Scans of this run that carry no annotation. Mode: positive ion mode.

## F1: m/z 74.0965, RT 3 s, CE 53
{57.0703, 3.6}
{74.0965, 100.0}

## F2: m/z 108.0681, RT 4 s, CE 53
{62.9011, 97.9}
{88.7324, 100.0}
{105.9024, 91.8}

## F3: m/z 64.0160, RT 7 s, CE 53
{52.6139, 49.0}
{53.5847, 46.5}
{64.0183, 100.0}

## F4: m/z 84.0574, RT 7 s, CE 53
{56.0498, 100.0}

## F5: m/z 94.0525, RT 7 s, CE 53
{51.4253, 78.0}
{52.0185, 91.0}
{53.2824, 85.5}
{85.5730, 100.0}

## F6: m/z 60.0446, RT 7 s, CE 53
{52.4035, 6.4}
{60.0447, 100.0}

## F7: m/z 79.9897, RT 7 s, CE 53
{53.0026, 71.2}
{66.1303, 88.0}
{71.7300, 87.7}
{71.9009, 100.0}

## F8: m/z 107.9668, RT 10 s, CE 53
{67.0416, 100.0}
{92.0042, 96.2}

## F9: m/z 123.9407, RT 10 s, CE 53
{56.2514, 44.3}
{77.0913, 100.0}
{94.6960, 45.9}

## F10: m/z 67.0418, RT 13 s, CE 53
{63.1873, 100.0}

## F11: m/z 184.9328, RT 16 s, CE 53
{52.9924, 58.6}
{92.0035, 97.6}
{132.9865, 78.6}
{164.1977, 100.0}

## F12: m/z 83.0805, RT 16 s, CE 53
{51.2087, 89.6}
{66.3982, 100.0}
{73.8029, 97.0}

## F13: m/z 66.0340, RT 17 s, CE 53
{59.0583, 4.1}
{66.0340, 100.0}

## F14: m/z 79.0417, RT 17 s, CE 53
{50.6602, 8.9}
{52.0186, 100.0}
{71.0153, 9.2}
{79.0418, 12.7}

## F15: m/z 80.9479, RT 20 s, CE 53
{53.9978, 46.1}
{54.0342, 100.0}

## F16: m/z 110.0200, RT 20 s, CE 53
{63.8635, 81.1}
{67.6869, 82.6}
{71.4751, 87.5}
{76.7029, 90.5}
{76.7895, 76.4}
{95.8961, 91.4}
{96.1158, 100.0}
{97.8434, 96.3}

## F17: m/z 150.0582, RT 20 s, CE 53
{56.0499, 100.0}
{61.0112, 58.5}
{88.1197, 48.2}
{104.0534, 70.8}

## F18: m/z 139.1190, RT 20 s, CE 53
{84.9877, 35.0}
{91.9118, 34.3}
{92.0030, 64.2}
{93.0452, 64.6}
{98.0604, 100.0}
{101.8606, 37.5}
{121.0402, 87.4}

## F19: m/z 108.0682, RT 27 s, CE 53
{67.0419, 51.9}
{79.0905, 64.1}
{86.8676, 60.9}
{92.0016, 100.0}
{103.0361, 62.2}

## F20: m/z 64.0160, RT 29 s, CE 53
{57.0093, 34.1}
{64.0185, 100.0}

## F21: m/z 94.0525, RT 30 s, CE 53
{63.9066, 52.4}
{65.9844, 70.3}
{92.0026, 100.0}

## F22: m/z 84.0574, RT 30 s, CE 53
{56.0499, 100.0}

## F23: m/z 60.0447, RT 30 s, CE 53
{55.7778, 4.0}
{60.0448, 100.0}

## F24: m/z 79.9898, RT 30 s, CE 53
{51.8455, 87.9}
{56.3511, 76.4}
{64.3497, 100.0}

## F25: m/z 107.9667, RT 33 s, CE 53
{50.1602, 50.4}
{69.5043, 61.6}
{72.5831, 75.8}
{72.8096, 56.2}
{92.0016, 100.0}
{97.7663, 51.2}

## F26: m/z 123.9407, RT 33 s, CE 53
{77.0913, 100.0}
{86.8989, 96.9}

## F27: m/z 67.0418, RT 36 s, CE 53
{51.1994, 100.0}
{54.6791, 90.9}

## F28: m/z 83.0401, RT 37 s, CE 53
{53.6274, 100.0}
{62.5451, 98.1}
{70.7766, 99.3}

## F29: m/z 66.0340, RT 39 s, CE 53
{59.6660, 5.9}
{66.0341, 100.0}

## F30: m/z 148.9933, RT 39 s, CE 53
{52.7874, 72.4}
{56.4889, 80.3}
{58.1806, 72.1}
{61.5200, 70.9}
{61.5236, 80.5}
{77.9659, 77.8}
{90.5042, 93.4}
{116.0199, 100.0}

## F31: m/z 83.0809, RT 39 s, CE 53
{59.4670, 100.0}
{68.7381, 98.3}

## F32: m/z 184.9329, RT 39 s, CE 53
{51.3516, 73.6}
{86.5321, 89.8}
{86.6750, 97.8}
{106.1304, 88.0}
{132.5657, 100.0}

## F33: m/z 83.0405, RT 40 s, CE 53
{52.5471, 32.6}
{57.0701, 35.4}
{67.5578, 31.2}
{74.0964, 100.0}
{74.4695, 35.4}

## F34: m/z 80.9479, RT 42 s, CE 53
{53.9978, 52.5}
{54.0342, 100.0}

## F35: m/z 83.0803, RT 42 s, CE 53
{51.0939, 88.8}
{55.5630, 93.1}
{59.7936, 100.0}

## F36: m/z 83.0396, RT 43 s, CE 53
{53.8655, 93.9}
{68.2494, 100.0}
{77.2255, 93.7}

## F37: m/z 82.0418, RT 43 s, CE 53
{55.0374, 100.0}
{69.2902, 62.0}
{70.4374, 63.0}

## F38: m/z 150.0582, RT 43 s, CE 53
{56.0499, 100.0}
{61.0109, 83.5}
{69.8962, 63.7}
{73.9201, 75.1}
{92.0034, 79.4}

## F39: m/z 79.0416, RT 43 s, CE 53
{50.4322, 7.6}
{51.9814, 8.0}
{52.0186, 100.0}
{54.8255, 7.3}
{55.6649, 6.9}
{69.8337, 8.8}
{72.8692, 8.6}
{75.0126, 7.0}
{75.8075, 8.1}
{79.0414, 9.5}

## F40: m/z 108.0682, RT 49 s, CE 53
{63.8372, 98.1}
{69.6768, 100.0}

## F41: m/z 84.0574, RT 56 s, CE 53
{52.1942, 100.0}
{53.0028, 92.0}
{53.3278, 87.7}
{60.0696, 98.4}

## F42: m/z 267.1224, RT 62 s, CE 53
{75.0620, 38.5}
{77.0097, 31.5}
{98.9843, 100.0}
{173.1893, 37.6}
{226.0607, 34.6}

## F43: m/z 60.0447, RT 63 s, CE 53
{54.3466, 2.2}
{60.0447, 100.0}

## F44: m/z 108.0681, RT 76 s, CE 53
{63.9912, 17.9}
{67.0294, 20.8}
{67.0544, 22.8}
{92.0034, 100.0}

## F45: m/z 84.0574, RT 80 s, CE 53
{56.0499, 100.0}
{66.8712, 99.7}

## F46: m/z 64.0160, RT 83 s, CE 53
{52.4442, 34.6}
{59.4316, 36.4}
{61.6308, 44.0}
{64.0185, 100.0}

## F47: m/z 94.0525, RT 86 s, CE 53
{52.0186, 100.0}
{70.9240, 40.8}
{94.0528, 48.2}

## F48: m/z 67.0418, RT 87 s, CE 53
{51.4120, 93.7}
{58.0150, 93.0}
{60.2431, 83.2}
{64.3384, 100.0}

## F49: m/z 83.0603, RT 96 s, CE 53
{63.8042, 56.4}
{83.0607, 100.0}

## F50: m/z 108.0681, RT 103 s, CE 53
{55.6952, 13.2}
{83.3103, 16.0}
{92.0017, 100.0}

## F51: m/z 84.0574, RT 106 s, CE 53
{56.0498, 100.0}
{56.4683, 71.4}

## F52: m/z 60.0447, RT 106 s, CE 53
{60.0447, 37.9}
{60.0811, 100.0}

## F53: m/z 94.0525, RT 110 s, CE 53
{61.7458, 60.6}
{77.8889, 64.7}
{92.0023, 77.0}
{94.0524, 100.0}

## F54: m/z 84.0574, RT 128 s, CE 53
{53.0027, 39.2}
{56.0498, 100.0}
{68.0004, 47.8}

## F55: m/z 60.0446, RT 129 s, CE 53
{52.1801, 4.7}
{60.0447, 100.0}

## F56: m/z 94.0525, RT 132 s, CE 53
{58.1354, 100.0}
{58.8332, 72.0}
{79.0514, 79.3}
{79.3655, 75.5}
{94.0527, 99.1}

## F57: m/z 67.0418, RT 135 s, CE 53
{62.3150, 100.0}

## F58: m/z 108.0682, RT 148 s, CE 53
{60.9707, 29.1}
{72.2466, 32.8}
{92.0032, 100.0}

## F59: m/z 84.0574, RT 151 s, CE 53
{56.0497, 100.0}
{56.4861, 30.8}
{78.4875, 33.5}
{81.1203, 39.2}

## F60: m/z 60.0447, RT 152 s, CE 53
{55.3276, 4.1}
{57.7337, 5.3}
{60.0447, 100.0}

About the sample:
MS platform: Thermo Q Exactive Orbitrap
Preparation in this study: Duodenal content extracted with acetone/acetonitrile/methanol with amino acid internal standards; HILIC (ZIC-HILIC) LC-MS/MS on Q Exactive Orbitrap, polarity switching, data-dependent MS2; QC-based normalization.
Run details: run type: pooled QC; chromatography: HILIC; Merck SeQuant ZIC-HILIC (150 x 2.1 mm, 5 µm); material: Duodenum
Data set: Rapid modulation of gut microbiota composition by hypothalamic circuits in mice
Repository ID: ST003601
